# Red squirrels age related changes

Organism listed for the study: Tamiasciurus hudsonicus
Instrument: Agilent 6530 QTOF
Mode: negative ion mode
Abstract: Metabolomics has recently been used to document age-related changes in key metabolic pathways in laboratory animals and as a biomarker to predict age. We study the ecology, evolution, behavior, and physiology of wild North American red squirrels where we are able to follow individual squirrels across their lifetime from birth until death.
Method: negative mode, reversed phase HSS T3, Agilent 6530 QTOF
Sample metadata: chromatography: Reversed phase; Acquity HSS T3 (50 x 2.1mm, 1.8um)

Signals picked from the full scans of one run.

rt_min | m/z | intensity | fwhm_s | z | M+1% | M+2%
20.98 | 554.317 | 1.9e3 | 11 | - | - | -
20.98 | 377.261 | 1.5e3 | 5 | - | - | -
20.99 | 606.341 | 4.2e3 | 5 | 1 | 53 | 22
21.00 | 337.237 | 1.9e3 | 5 | 1 | 23 | -
21.00 | 242.183 | 1.7e3 | 4 | - | - | -
21.03 | 335.222 | 2.4e3 | 10 | 1 | 28 | -
21.05 | 317.213 | 1.6e3 | 5 | - | - | -
21.06 | 242.944 | 1.8e3 | 18 | - | - | -
21.07 | 519.316 | 5.4e3 | 5 | 1 | 32 | 11
21.07 | 363.251 | 1.5e3 | 4 | - | - | -
21.10 | 444.216 | 1.5e3 | 6 | - | - | -
21.10 | 331.189 | 1.5e3 | 5 | - | - | -
21.11 | 473.277 | 3.9e3 | 5 | 1 | 34 | -
21.12 | 329.189 | 1.5e3 | 6 | - | - | -
21.13 | 134.893 | 4.1e3 | 34 | - | - | -
21.14 | 279.232 | 1.6e3 | 4 | - | - | -
21.14 | 405.242 | 1.6e3 | 4 | 1 | 26 | -
21.14 | 407.249 | 1.5e3 | 9 | - | - | -
21.14 | 415.272 | 2.3e3 | 4 | - | - | -
21.17 | 315.254 | 4.1e3 | 4 | 1 | 21 | -
21.17 | 505.337 | 1.6e3 | 5 | - | - | -
21.19 | 625.359 | 1.6e3 | 9 | 1 | 41 | -
21.20 | 637.344 | 3.3e3 | 9 | 1 | 37 | 16
21.21 | 250.145 | 7.2e3 | 4 | 1 | 13 | -
21.21 | 331.192 | 1.6e3 | 4 | - | - | -
21.22 | 297.206 | 1.9e3 | 10 | 1 | 25 | -
21.23 | 269.211 | 2.1e3 | 9 | 1 | 17 | -
21.24 | 663.360 | 1.8e3 | 8 | 1 | 40 | -
21.26 | 376.227 | 2.1e3 | 4 | - | - | -
21.28 | 353.226 | 1.6e3 | 4 | - | - | -
21.29 | 351.231 | 4.5e3 | 4 | - | - | -
21.29 | 383.243 | 2.1e3 | 4 | 1 | 31 | -
21.29 | 285.207 | 6.7e3 | 3 | 1 | 16 | -
21.29 | 333.207 | 2.8e3 | 4 | 1 | 22 | -
21.31 | 293.212 | 3.3e3 | 7 | 1 | 24 | -
21.34 | 665.375 | 1.7e3 | 5 | 1 | 37 | -
21.35 | 389.270 | 2.8e3 | 4 | 1 | 28 | -
21.35 | 269.212 | 1.8e3 | 4 | 1 | 24 | -
21.39 | 556.331 | 3.4e3 | 8 | 1 | 37 | 20
21.39 | 455.250 | 1.6e3 | 15 | 1 | 39 | -
